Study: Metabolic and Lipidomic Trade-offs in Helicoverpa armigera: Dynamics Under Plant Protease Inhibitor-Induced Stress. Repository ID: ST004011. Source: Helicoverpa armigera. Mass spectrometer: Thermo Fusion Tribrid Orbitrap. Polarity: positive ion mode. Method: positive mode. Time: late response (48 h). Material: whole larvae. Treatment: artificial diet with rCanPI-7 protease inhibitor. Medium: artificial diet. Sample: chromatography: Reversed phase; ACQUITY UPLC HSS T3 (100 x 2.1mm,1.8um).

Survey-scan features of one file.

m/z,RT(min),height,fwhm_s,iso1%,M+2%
833.333,0.52,1.2e5,5,95,-
553.258,0.55,7.0e5,8,22,-
1105.509,0.55,5.2e5,6,54,19
485.355,0.55,3.6e5,8,22,-
723.326,0.55,3.1e5,8,-,-
553.760,0.55,2.3e5,6,66,-
365.103,0.55,1.9e5,6,-,-
588.776,0.55,1.4e5,6,-,-
780.454,0.58,1.5e6,8,31,-
384.220,0.58,1.5e6,11,17,-
367.194,0.58,1.3e6,11,16,-
266.158,0.58,1.3e6,9,12,-
411.220,0.58,1.1e6,11,23,-
696.433,0.58,1.0e6,10,34,-
387.152,0.58,9.2e5,13,21,-
399.221,0.58,8.0e5,8,18,-
399.243,0.58,7.4e5,8,42,-
824.480,0.58,6.6e5,6,-,-
511.248,0.58,6.4e5,9,-,-
455.246,0.58,6.2e5,10,17,-
707.332,0.58,6.2e5,7,36,-
494.184,0.58,6.1e5,8,-,-
610.279,0.58,5.4e5,7,31,-
390.730,0.58,5.0e5,8,39,-
368.717,0.58,4.4e5,8,-,-
443.270,0.58,4.1e5,8,52,-
740.459,0.58,4.0e5,9,29,-
279.142,0.58,3.8e5,13,-,-
499.271,0.58,3.6e5,8,-,-
294.153,0.58,3.2e5,10,-,-
537.263,0.58,3.0e5,8,-,-
421.758,0.58,2.7e5,10,-,-
357.174,0.58,2.5e5,8,-,-
868.506,0.58,2.5e5,8,-,-
465.282,0.58,2.4e5,8,-,-
302.169,0.58,2.2e5,8,-,-
477.227,0.58,2.2e5,8,-,-
496.301,0.58,2.0e5,6,-,-
607.378,0.58,2.0e5,10,-,-
665.321,0.58,1.9e5,7,-,-
567.274,0.58,1.9e5,8,-,-
389.175,0.58,1.8e5,8,-,-
493.225,0.58,1.7e5,6,-,-
784.485,0.58,1.7e5,10,-,-
433.203,0.58,1.5e5,8,-,-
519.189,0.58,1.5e5,7,-,-
423.272,0.58,1.4e5,13,-,-
379.246,0.58,1.4e5,11,-,-
563.218,0.58,1.4e5,8,-,-
681.316,0.58,1.3e5,6,-,-
729.337,0.58,1.3e5,7,-,-
760.431,0.58,1.1e5,13,-,-
778.368,0.58,1.1e5,6,-,-
392.746,0.58,9.6e4,9,-,-
895.392,0.58,8.7e4,6,-,-
265.110,0.61,8.9e5,11,12,-
478.167,0.61,8.8e5,10,-,-
323.168,0.61,8.4e5,11,14,-
537.300,0.61,8.4e5,11,26,-
261.129,0.61,7.5e5,11,-,-
553.294,0.61,7.0e5,10,30,-
415.251,0.61,6.9e5,11,16,-
305.155,0.61,6.3e5,11,-,-
336.153,0.61,5.1e5,10,-,-
334.051,0.61,4.3e5,8,-,-
343.159,0.61,4.1e5,10,-,-
340.194,0.61,3.8e5,11,-,-
480.278,0.61,3.5e5,15,-,-
307.042,0.61,3.5e5,6,-,-
349.181,0.61,3.3e5,11,-,-
286.138,0.61,3.0e5,10,-,-
648.271,0.61,3.0e5,8,-,-
381.077,0.61,2.7e5,6,-,-
279.132,0.61,2.7e5,11,-,-
280.090,0.61,2.5e5,8,-,-
273.046,0.61,2.4e5,6,-,-
254.159,0.61,2.4e5,10,-,-
393.207,0.61,2.4e5,8,-,-
270.116,0.61,2.1e5,8,-,-
340.257,0.61,2.0e5,13,-,-
716.357,0.61,2.0e5,10,-,-
345.056,0.61,2.0e5,8,-,-
527.243,0.61,1.8e5,11,-,-
549.204,0.61,1.8e5,8,-,-
286.174,0.61,1.6e5,10,-,-
426.231,0.61,1.6e5,11,-,-
370.733,0.61,1.6e5,8,-,-
272.159,0.61,1.3e5,10,-,-
474.288,0.61,1.2e5,13,-,-
462.288,0.61,1.2e5,8,-,-
276.142,0.61,1.2e5,10,-,-
418.262,0.61,1.1e5,10,-,-
409.708,0.61,1.1e5,8,-,-
343.195,0.61,1.1e5,8,-,-
453.340,0.61,1.1e5,10,-,-
316.184,0.61,1.0e5,11,-,-
430.262,0.61,9.0e4,11,-,-
514.281,0.61,7.5e4,10,-,-
801.383,0.64,1.2e6,8,37,13
425.108,0.64,9.6e5,11,26,-
